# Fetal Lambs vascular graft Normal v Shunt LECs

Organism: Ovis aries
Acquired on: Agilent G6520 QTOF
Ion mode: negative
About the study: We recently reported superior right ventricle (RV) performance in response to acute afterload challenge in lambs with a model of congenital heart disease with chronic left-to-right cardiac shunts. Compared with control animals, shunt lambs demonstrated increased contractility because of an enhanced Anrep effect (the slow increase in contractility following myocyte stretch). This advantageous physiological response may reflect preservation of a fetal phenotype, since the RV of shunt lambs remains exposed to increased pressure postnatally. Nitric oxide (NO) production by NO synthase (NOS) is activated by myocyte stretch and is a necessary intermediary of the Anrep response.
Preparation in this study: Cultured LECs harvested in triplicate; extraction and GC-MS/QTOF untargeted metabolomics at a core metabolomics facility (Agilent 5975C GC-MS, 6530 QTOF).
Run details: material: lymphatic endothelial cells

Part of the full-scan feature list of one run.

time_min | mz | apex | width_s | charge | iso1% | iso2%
26.27 | 193.030 | 1.3e3 | 7 | - | - | -
26.27 | 354.856 | 1.0e3 | 15 | - | - | -
26.27 | 439.870 | 9.6e2 | 33 | - | - | -
26.29 | 533.812 | 1.1e3 | 32 | - | - | -
26.29 | 455.833 | 1.0e3 | 69 | - | - | -
26.32 | 161.003 | 9.1e2 | 41 | - | - | -
26.34 | 473.845 | 2.4e3 | 75 | - | - | -
26.34 | 406.865 | 9.2e2 | 28 | - | - | -
26.36 | 518.849 | 2.1e3 | 72 | - | - | -
26.36 | 134.874 | 9.1e2 | 20 | - | - | -
26.37 | 490.805 | 9.4e2 | 42 | - | - | -
26.37 | 371.867 | 9.1e2 | 40 | - | - | -
26.39 | 254.900 | 1.9e3 | 6 | - | - | -
26.39 | 254.950 | 1.2e3 | 11 | - | - | -
26.41 | 908.052 | 1.7e3 | 104 | - | - | -
26.41 | 458.831 | 1.0e3 | 14 | - | - | -
26.46 | 580.811 | 8.9e2 | 52 | - | - | -
26.47 | 438.857 | 1.7e3 | 93 | - | - | -
26.47 | 410.854 | 1.6e3 | 45 | - | - | -
26.47 | 256.897 | 1.3e3 | 68 | - | - | -
26.49 | 176.971 | 1.4e3 | 22 | - | - | -
26.49 | 233.041 | 1.2e3 | 10 | - | - | -
26.49 | 172.831 | 9.1e2 | 30 | - | - | -
26.51 | 500.853 | 1.2e3 | 19 | - | - | -
26.54 | 235.018 | 2.3e3 | 12 | - | - | -
26.54 | 234.920 | 1.9e3 | 55 | - | - | -
26.54 | 209.004 | 1.0e3 | 72 | - | - | -
26.54 | 1031.011 | 9.7e2 | 62 | - | - | -
26.54 | 380.903 | 9.3e2 | 7 | - | - | -
26.54 | 415.869 | 9.2e2 | 12 | - | - | -
26.56 | 254.902 | 2.3e3 | 32 | - | - | -
26.56 | 276.958 | 1.3e3 | 8 | - | - | -
26.57 | 96.969 | 1.8e3 | 67 | - | - | -
26.57 | 194.883 | 1.7e3 | 12 | - | - | -
26.57 | 176.976 | 1.1e3 | 14 | - | - | -
26.57 | 318.902 | 1.1e3 | 9 | - | - | -
26.57 | 173.076 | 9.6e2 | 34 | - | - | -
26.57 | 280.938 | 9.5e2 | 17 | - | - | -
26.59 | 176.928 | 1.4e3 | 57 | - | - | -
26.61 | 234.922 | 1.8e3 | 32 | - | - | -
26.61 | 285.045 | 9.4e2 | 17 | - | - | -
26.61 | 353.852 | 9.0e2 | 7 | - | - | -
26.62 | 192.883 | 1.9e3 | 38 | - | - | -
26.62 | 196.893 | 1.1e3 | 21 | - | - | -
26.62 | 134.969 | 1.1e3 | 28 | - | - | -
26.64 | 358.877 | 1.6e3 | 24 | - | - | -
26.64 | 223.019 | 1.4e3 | 8 | - | - | -
26.64 | 691.971 | 1.1e3 | 24 | - | - | -
26.64 | 177.036 | 9.6e2 | 15 | - | - | -
26.66 | 257.923 | 1.4e3 | 53 | - | - | -
26.67 | 168.963 | 1.2e3 | 52 | - | - | -
26.67 | 222.026 | 1.1e3 | 27 | - | - | -
26.67 | 163.005 | 9.3e2 | 15 | - | - | -
26.69 | 1040.036 | 2.0e3 | 104 | - | - | -
26.69 | 193.027 | 1.4e3 | 8 | - | - | -
26.69 | 252.903 | 1.1e3 | 44 | - | - | -
26.69 | 265.031 | 1.1e3 | 25 | - | - | -
26.69 | 318.897 | 1.1e3 | 12 | - | - | -
26.69 | 233.041 | 1.0e3 | 10 | - | - | -
26.69 | 251.019 | 9.3e2 | 33 | - | - | -
26.69 | 174.059 | 9.0e2 | 32 | - | - | -
26.72 | 274.881 | 2.4e3 | 80 | 1 | 27 | -
26.72 | 137.936 | 1.1e3 | 35 | - | - | -
26.72 | 371.866 | 9.1e2 | 8 | - | - | -
26.74 | 171.134 | 1.2e3 | 5 | - | - | -
26.74 | 138.937 | 1.1e3 | 37 | - | - | -
26.74 | 218.923 | 1.1e3 | 18 | - | - | -
26.74 | 311.900 | 9.7e2 | 21 | - | - | -
26.74 | 434.882 | 9.6e2 | 10 | - | - | -
26.74 | 214.917 | 9.2e2 | 19 | - | - | -
26.76 | 186.974 | 2.1e3 | 98 | - | - | -
26.76 | 294.890 | 2.0e3 | 53 | - | - | -
26.76 | 233.924 | 1.9e3 | 70 | - | - | -
26.76 | 354.852 | 1.2e3 | 20 | - | - | -
26.77 | 436.862 | 1.6e3 | 41 | - | - | -
26.77 | 192.993 | 1.6e3 | 18 | - | - | -
26.79 | 293.890 | 2.3e3 | 42 | - | - | -
26.79 | 416.268 | 1.4e3 | 46 | - | - | -
26.79 | 353.857 | 1.0e3 | 82 | - | - | -
26.79 | 312.899 | 8.9e2 | 12 | - | - | -
26.81 | 276.954 | 1.5e3 | 12 | - | - | -
26.81 | 265.036 | 9.1e2 | 7 | - | - | -
26.82 | 459.306 | 1.3e3 | 16 | - | - | -
26.82 | 286.912 | 1.3e3 | 27 | - | - | -
26.82 | 396.218 | 1.1e3 | 109 | - | - | -
26.84 | 193.022 | 1.8e3 | 8 | - | - | -
26.84 | 253.025 | 1.2e3 | 51 | - | - | -
26.86 | 330.982 | 1.9e3 | 6 | 1 | 17 | -
26.86 | 275.219 | 1.4e3 | 25 | - | - | -
26.86 | 447.273 | 1.2e3 | 20 | - | - | -
26.86 | 390.253 | 1.1e3 | 18 | - | - | -
26.86 | 607.384 | 9.6e2 | 18 | - | - | -
26.87 | 282.254 | 1.5e3 | 18 | - | - | -
26.87 | 444.968 | 1.4e3 | 7 | - | - | -
26.87 | 208.070 | 1.1e3 | 14 | - | - | -
26.89 | 380.977 | 1.6e3 | 15 | - | - | -
26.89 | 460.904 | 8.8e2 | 11 | - | - | -
26.91 | 235.022 | 2.2e3 | 9 | - | - | -
26.91 | 407.278 | 1.8e3 | 35 | 1 | 29 | -
26.91 | 171.139 | 1.5e3 | 9 | - | - | -
26.91 | 430.973 | 1.3e3 | 6 | - | - | -
26.91 | 264.035 | 1.1e3 | 15 | - | - | -
26.91 | 449.287 | 1.0e3 | 39 | - | - | -
26.91 | 122.032 | 9.2e2 | 53 | - | - | -
26.91 | 233.045 | 8.9e2 | 9 | - | - | -
26.92 | 177.040 | 9.4e2 | 11 | - | - | -
26.94 | 581.368 | 1.7e3 | 32 | 1 | 32 | -
26.94 | 390.251 | 1.2e3 | 44 | - | - | -
26.96 | 282.250 | 1.7e3 | 13 | - | - | -
26.96 | 435.280 | 9.2e2 | 11 | - | - | -
26.96 | 174.056 | 8.8e2 | 7 | - | - | -
26.99 | 192.887 | 1.5e3 | 21 | - | - | -
26.99 | 517.089 | 1.4e3 | 11 | - | - | -
26.99 | 494.945 | 9.3e2 | 9 | - | - | -
26.99 | 243.967 | 8.8e2 | 23 | - | - | -
27.01 | 174.059 | 1.0e3 | 5 | - | - | -
27.01 | 264.029 | 9.2e2 | 10 | - | - | -
27.01 | 443.259 | 9.1e2 | 22 | - | - | -
27.02 | 293.181 | 1.9e3 | 23 | 1 | 32 | -
27.02 | 297.151 | 1.6e3 | 12 | - | - | -
27.02 | 459.297 | 1.0e3 | 11 | - | - | -
27.02 | 241.216 | 9.5e2 | 21 | - | - | -
27.02 | 138.940 | 8.9e2 | 13 | - | - | -
27.06 | 284.267 | 1.6e3 | 15 | - | - | -
27.06 | 276.946 | 1.5e3 | 16 | - | - | -
27.06 | 434.292 | 1.2e3 | 9 | - | - | -
27.06 | 691.974 | 9.8e2 | 20 | - | - | -
27.07 | 414.850 | 1.3e3 | 8 | - | - | -
27.07 | 997.013 | 1.2e3 | 43 | - | - | -
27.07 | 233.043 | 1.0e3 | 16 | - | - | -
27.07 | 115.077 | 9.4e2 | 28 | - | - | -
27.09 | 280.235 | 9.7e2 | 23 | - | - | -
27.09 | 330.982 | 9.5e2 | 27 | - | - | -
27.11 | 370.869 | 1.8e3 | 76 | - | - | -
27.16 | 234.921 | 1.6e3 | 7 | - | - | -
27.16 | 208.934 | 1.5e3 | 17 | - | - | -
27.16 | 339.199 | 1.1e3 | 32 | - | - | -
27.16 | 177.041 | 9.9e2 | 9 | - | - | -
27.16 | 461.289 | 8.9e2 | 15 | - | - | -
27.17 | 414.858 | 1.6e3 | 11 | - | - | -
27.17 | 193.030 | 1.3e3 | 7 | - | - | -
27.17 | 473.847 | 9.6e2 | 7 | - | - | -
27.19 | 174.059 | 9.0e2 | 25 | - | - | -
27.19 | 138.019 | 8.7e2 | 39 | - | - | -
27.21 | 156.947 | 1.7e3 | 25 | - | - | -
27.21 | 280.975 | 1.1e3 | 8 | - | - | -
27.21 | 447.273 | 8.9e2 | 30 | - | - | -
27.22 | 342.960 | 9.5e2 | 45 | - | - | -
27.24 | 434.876 | 1.0e3 | 13 | - | - | -
27.27 | 434.294 | 9.7e2 | 12 | - | - | -
27.29 | 438.852 | 1.3e3 | 9 | - | - | -
27.29 | 280.982 | 1.1e3 | 12 | - | - | -
27.29 | 264.029 | 8.9e2 | 8 | - | - | -
27.31 | 177.037 | 8.9e2 | 7 | - | - | -
27.32 | 234.923 | 1.4e3 | 40 | - | - | -
27.32 | 440.856 | 1.1e3 | 31 | - | - | -
27.36 | 286.912 | 1.8e3 | 84 | - | - | -
27.36 | 192.883 | 1.5e3 | 22 | - | - | -
27.37 | 297.153 | 1.1e3 | 26 | - | - | -
27.37 | 214.914 | 8.9e2 | 35 | - | - | -
27.39 | 198.993 | 1.1e3 | 7 | - | - | -
27.42 | 253.030 | 1.0e3 | 6 | - | - | -
27.42 | 256.898 | 1.0e3 | 36 | - | - | -
27.42 | 304.990 | 9.9e2 | 16 | - | - | -
27.44 | 476.840 | 1.4e3 | 54 | - | - | -
27.44 | 443.257 | 9.3e2 | 41 | - | - | -
27.44 | 277.199 | 9.1e2 | 11 | - | - | -
27.44 | 430.835 | 8.8e2 | 35 | - | - | -
27.47 | 291.198 | 1.1e3 | 39 | - | - | -
27.49 | 171.137 | 2.0e3 | 41 | - | - | -
27.49 | 436.857 | 1.2e3 | 9 | - | - | -
27.51 | 278.946 | 1.3e3 | 24 | - | - | -
27.51 | 203.014 | 9.9e2 | 28 | - | - | -
27.51 | 267.146 | 9.8e2 | 11 | - | - | -
27.52 | 410.854 | 1.2e3 | 31 | - | - | -
27.52 | 291.202 | 1.1e3 | 16 | - | - | -
27.52 | 338.896 | 9.4e2 | 60 | - | - | -
27.54 | 534.808 | 2.4e3 | 137 | - | - | -
27.54 | 412.831 | 1.9e3 | 21 | - | - | -
27.56 | 192.883 | 1.7e3 | 60 | - | - | -
27.57 | 1040.038 | 2.2e3 | 215 | - | - | -
27.57 | 208.070 | 1.3e3 | 60 | - | - | -
27.57 | 280.236 | 1.0e3 | 31 | - | - | -
27.57 | 958.979 | 8.9e2 | 9 | - | - | -
27.59 | 473.275 | 9.2e2 | 8 | - | - | -
27.61 | 194.892 | 1.9e3 | 7 | - | - | -
27.62 | 433.295 | 1.5e3 | 44 | - | - | -
27.62 | 233.044 | 1.3e3 | 11 | - | - | -
27.62 | 691.976 | 1.2e3 | 119 | - | - | -
27.62 | 288.909 | 9.5e2 | 16 | - | - | -
27.62 | 269.244 | 8.9e2 | 10 | - | - | -
27.62 | 434.883 | 8.9e2 | 10 | - | - | -
27.64 | 293.184 | 1.3e3 | 36 | - | - | -
27.64 | 256.902 | 9.6e2 | 9 | - | - | -
27.69 | 156.947 | 1.4e3 | 78 | - | - | -
27.71 | 276.948 | 1.3e3 | 27 | - | - | -
27.71 | 408.862 | 1.2e3 | 21 | - | - | -
27.71 | 223.023 | 1.2e3 | 52 | - | - | -
27.71 | 297.150 | 9.2e2 | 8 | - | - | -
27.72 | 193.024 | 2.2e3 | 9 | - | - | -
